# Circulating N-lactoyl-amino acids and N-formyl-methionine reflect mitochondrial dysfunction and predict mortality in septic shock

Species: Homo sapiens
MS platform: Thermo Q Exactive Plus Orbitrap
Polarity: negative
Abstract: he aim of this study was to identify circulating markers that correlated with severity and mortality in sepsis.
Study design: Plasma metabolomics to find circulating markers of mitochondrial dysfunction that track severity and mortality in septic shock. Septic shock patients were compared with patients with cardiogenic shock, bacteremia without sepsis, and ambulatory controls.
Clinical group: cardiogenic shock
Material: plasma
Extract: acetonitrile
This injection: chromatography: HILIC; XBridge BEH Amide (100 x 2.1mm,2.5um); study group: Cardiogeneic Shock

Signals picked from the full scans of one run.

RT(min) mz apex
2.59 233.062 1.1e5
2.59 130.974 9.9e4
2.59 96.978 9.5e4
2.59 309.207 8.7e4
2.59 159.066 8.5e4
2.59 102.020 8.5e4
2.59 234.110 8.5e4
2.59 123.045 8.3e4
2.59 169.087 8.2e4
2.59 534.056 7.8e4
2.59 221.083 7.7e4
2.59 197.046 7.6e4
2.59 161.082 7.2e4
2.59 128.010 6.4e4
2.59 186.077 6.4e4
2.59 237.062 6.4e4
2.59 293.140 6.3e4
2.59 186.114 6.1e4
2.59 185.082 5.9e4
2.59 197.093 5.9e4
2.59 246.981 5.7e4
2.59 383.099 5.4e4
2.59 168.012 5.4e4
2.59 120.017 5.3e4
2.59 467.196 5.2e4
2.59 96.960 5.1e4
2.59 271.155 4.9e4
2.59 114.936 4.4e4
2.59 126.031 4.3e4
2.59 472.141 4.2e4
2.59 263.202 4.0e4
2.59 272.995 3.7e4
2.61 446.291 7.5e5
2.61 505.033 6.3e5
2.61 367.140 3.2e5
2.61 655.068 1.7e5
2.61 181.051 1.6e5
2.61 199.098 1.5e5
2.61 143.003 1.5e5
2.61 265.144 1.5e5
2.61 115.944 1.4e5
2.61 97.030 1.4e5
2.61 253.108 1.3e5
2.61 491.229 1.3e5
2.61 511.218 1.2e5
2.61 108.022 1.2e5
2.61 377.197 1.0e5
2.61 265.108 9.8e4
2.61 507.223 9.5e4
2.61 339.200 9.3e4
2.61 497.276 8.6e4
2.61 275.104 8.4e4
2.61 514.012 8.1e4
2.61 296.617 8.0e4
2.61 90.010 7.4e4
2.61 499.292 7.3e4
2.61 218.031 7.3e4
2.61 172.040 7.2e4
2.61 214.145 7.2e4
2.61 203.083 7.0e4
2.61 254.961 7.0e4
2.61 127.999 6.8e4
2.61 473.143 6.5e4
2.61 182.032 6.4e4
2.61 246.091 6.4e4
2.61 223.020 5.9e4
2.61 530.310 5.8e4
2.61 223.098 5.6e4
2.61 185.046 4.9e4
2.61 502.116 4.7e4
2.61 132.020 4.3e4
2.61 242.104 4.2e4
2.61 419.265 4.0e4
2.61 156.999 3.8e4
2.63 73.030 8.4e5
2.63 226.062 2.5e5
2.63 180.034 2.4e5
2.63 189.113 2.1e5
2.63 162.023 1.6e5
2.63 263.628 1.5e5
2.63 331.176 1.3e5
2.63 158.950 1.3e5
2.63 171.066 1.1e5
2.63 106.059 1.1e5
2.63 157.050 1.0e5
2.63 229.583 9.8e4
2.63 199.007 7.7e4
2.63 323.019 7.7e4
2.63 429.213 6.9e4
2.63 407.280 6.8e4
2.63 183.061 6.8e4
2.63 600.229 6.7e4
2.63 343.149 6.2e4
2.63 216.034 6.0e4
2.63 193.072 6.0e4
2.63 79.957 5.8e4
2.63 261.088 5.7e4
2.63 475.005 5.7e4
2.63 439.163 4.8e4
2.63 152.072 4.3e4
2.65 197.068 5.6e5
2.65 103.004 5.1e5
2.65 118.041 3.4e5
2.65 131.035 3.3e5
2.65 92.023 2.8e5
2.65 85.030 2.5e5
2.65 71.014 2.3e5
2.65 112.004 2.1e5
2.65 166.051 1.8e5
2.65 283.192 1.6e5
2.65 367.966 1.6e5
2.65 177.040 1.5e5
2.65 173.082 1.5e5
2.65 645.959 1.1e5
2.65 423.141 1.0e5
2.65 208.062 9.7e4
2.65 200.986 9.6e4
2.65 263.078 9.5e4
2.65 197.082 9.4e4
2.65 194.068 8.9e4
2.65 204.971 7.0e4
2.65 161.056 6.9e4
2.65 169.027 6.7e4
2.65 344.157 6.0e4
2.65 187.061 5.8e4
2.65 294.179 5.5e4
2.65 89.043 5.1e4
2.65 241.145 5.0e4
2.65 100.986 4.7e4
2.65 95.014 4.4e4
2.65 296.110 4.4e4
2.65 116.063 4.3e4
2.67 269.151 8.3e5
2.67 193.123 1.9e5
2.67 84.009 1.6e5
2.67 136.052 1.4e5
2.67 167.035 1.3e5
2.67 267.075 1.2e5
2.67 327.097 9.7e4
2.67 143.035 9.6e4
2.67 723.324 9.0e4
2.67 122.025 7.7e4
2.67 154.062 6.8e4
2.67 607.349 6.2e4
2.67 155.108 6.0e4
2.67 105.019 5.7e4
2.67 349.243 5.0e4
2.69 213.017 6.4e5
2.69 250.109 3.4e5
2.69 219.037 2.4e5
2.69 140.047 2.2e5
2.69 87.012 2.1e5
2.69 451.159 1.8e5
2.69 86.982 1.6e5
2.69 89.990 1.5e5
2.69 197.032 1.4e5
2.69 149.046 1.4e5
2.69 221.035 9.8e4
2.69 219.124 9.6e4
2.69 87.013 8.7e4
2.69 209.068 8.4e4
2.69 615.256 8.1e4
2.69 139.051 3.8e4
2.71 71.050 2.1e5
2.71 165.092 1.7e5
2.71 99.009 1.7e5
2.71 166.027 1.0e5
2.71 99.045 1.0e5
2.71 190.994 7.2e4
2.71 194.004 5.8e4
2.71 152.035 4.1e4
2.73 405.132 2.5e5
2.73 169.012 1.8e5
2.73 96.970 1.7e5
2.73 122.037 7.9e4
2.73 98.967 7.4e4
2.75 133.051 1.5e5
2.75 125.036 1.4e5
2.75 167.066 1.2e5
2.75 761.301 1.1e5
2.75 739.319 1.1e5
2.75 203.042 9.7e4
2.75 117.063 7.6e4
2.75 503.179 5.6e4
2.75 363.076 4.4e4
2.75 228.028 4.4e4
2.77 293.055 6.1e5
2.77 257.078 3.7e5
2.77 432.151 2.3e5
2.77 227.087 1.8e5
2.77 125.024 1.8e5
2.77 203.027 1.8e5
2.77 627.241 1.3e5
2.77 234.081 9.4e4
2.77 221.999 7.0e4
2.77 416.157 6.6e4
2.77 221.067 5.7e4
2.77 199.038 5.7e4
2.77 258.992 4.9e4
2.77 160.044 4.5e4
